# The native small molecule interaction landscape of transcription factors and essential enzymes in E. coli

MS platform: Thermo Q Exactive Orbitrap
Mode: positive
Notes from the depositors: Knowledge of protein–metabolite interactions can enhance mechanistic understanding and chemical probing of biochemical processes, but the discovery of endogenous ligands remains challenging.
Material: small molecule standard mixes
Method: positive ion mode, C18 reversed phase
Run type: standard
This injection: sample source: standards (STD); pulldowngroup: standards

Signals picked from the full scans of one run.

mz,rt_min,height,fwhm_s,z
211.169,8.49,6.6e4,61,-
339.289,8.49,6.4e4,21,-
279.194,8.49,4.8e4,10,-
365.267,8.49,4.5e4,7,-
758.222,8.51,2.7e5,6,1
699.596,8.51,1.6e5,27,-
931.030,8.51,4.6e4,6,-
814.603,8.52,1.3e5,12,1
626.385,8.52,5.8e4,9,-
673.611,8.52,5.8e4,6,-
299.061,8.52,5.5e4,21,-
163.075,8.52,4.8e4,7,-
224.985,8.52,4.7e4,12,-
191.179,8.52,4.4e4,17,-
819.559,8.54,1.3e5,11,1
360.944,8.56,6.5e4,15,-
221.154,8.56,5.9e4,18,-
603.532,8.56,4.9e4,7,-
223.205,8.59,5.3e4,28,-
307.189,8.59,5.0e4,6,-
211.094,8.61,6.7e4,10,-
267.195,8.61,5.6e4,18,-
304.300,8.64,7.4e4,67,-
174.032,8.64,5.8e4,16,-
367.209,8.64,5.7e4,6,-
793.961,8.64,5.1e4,6,-
815.449,8.66,3.8e5,23,-
624.640,8.66,1.5e5,6,1
575.488,8.66,1.5e5,6,-
786.932,8.66,7.0e4,14,-
535.519,8.66,6.7e4,9,-
335.219,8.66,6.2e4,7,-
250.188,8.66,5.7e4,13,-
202.873,8.66,5.2e4,26,-
753.909,8.66,4.8e4,6,-
678.462,8.67,3.5e5,7,1
299.305,8.67,1.5e5,8,-
632.456,8.67,1.4e5,7,1
543.543,8.67,1.3e5,7,-
269.210,8.67,6.4e4,26,-
255.158,8.67,6.3e4,61,-
225.149,8.67,6.3e4,61,-
339.178,8.67,5.9e4,11,-
253.252,8.67,5.6e4,11,-
568.577,8.69,2.9e5,10,1
811.494,8.69,2.5e5,20,1
828.620,8.69,1.4e5,8,1
254.247,8.69,9.6e4,7,-
314.956,8.69,7.5e4,25,-
693.674,8.69,7.0e4,18,-
393.279,8.69,5.2e4,11,-
209.190,8.69,4.6e4,17,-
833.574,8.71,1.0e5,7,-
681.623,8.71,8.3e4,161,-
341.267,8.71,5.2e4,7,-
197.117,8.71,5.1e4,19,-
191.107,8.71,5.1e4,32,-
945.045,8.71,4.9e4,8,-
328.321,8.71,4.7e4,8,-
687.625,8.72,1.3e5,19,1
816.449,8.72,1.0e5,22,-
221.154,8.72,5.5e4,16,-
399.199,8.72,5.0e4,9,-
262.237,8.72,4.9e4,16,-
358.450,8.72,4.8e4,10,-
747.919,8.72,4.8e4,8,-
185.153,8.72,4.8e4,5,-
211.133,8.74,7.2e4,59,-
686.556,8.74,5.4e4,6,-
439.381,8.74,5.2e4,10,-
782.645,8.74,4.8e4,5,-
307.189,8.74,4.5e4,37,-
167.070,8.74,4.5e4,37,-
285.298,8.78,5.7e4,40,-
889.986,8.78,5.0e4,4,-
193.159,8.78,4.6e4,24,-
192.972,8.79,6.5e4,59,-
311.961,8.79,4.3e4,9,-
267.232,8.81,5.2e4,39,-
267.195,8.81,5.1e4,48,-
181.158,8.81,5.1e4,37,-
311.220,8.81,4.0e4,9,-
644.493,8.81,4.0e4,5,-
329.343,8.83,9.9e4,19,-
523.471,8.83,6.3e4,6,-
515.413,8.84,8.3e4,8,-
355.070,8.84,5.7e4,29,-
682.289,8.84,5.2e4,11,-
341.267,8.84,5.0e4,25,-
563.551,8.86,3.2e5,18,1
322.264,8.86,4.9e4,11,-
367.209,8.86,4.8e4,15,-
343.194,8.86,4.4e4,8,-
505.423,8.88,6.0e4,6,-
235.133,8.88,5.3e4,11,-
439.381,8.88,4.8e4,6,-
431.209,8.88,4.5e4,9,-
846.936,8.88,4.4e4,17,-
585.533,8.90,9.6e4,18,-
343.172,8.90,6.8e4,17,-
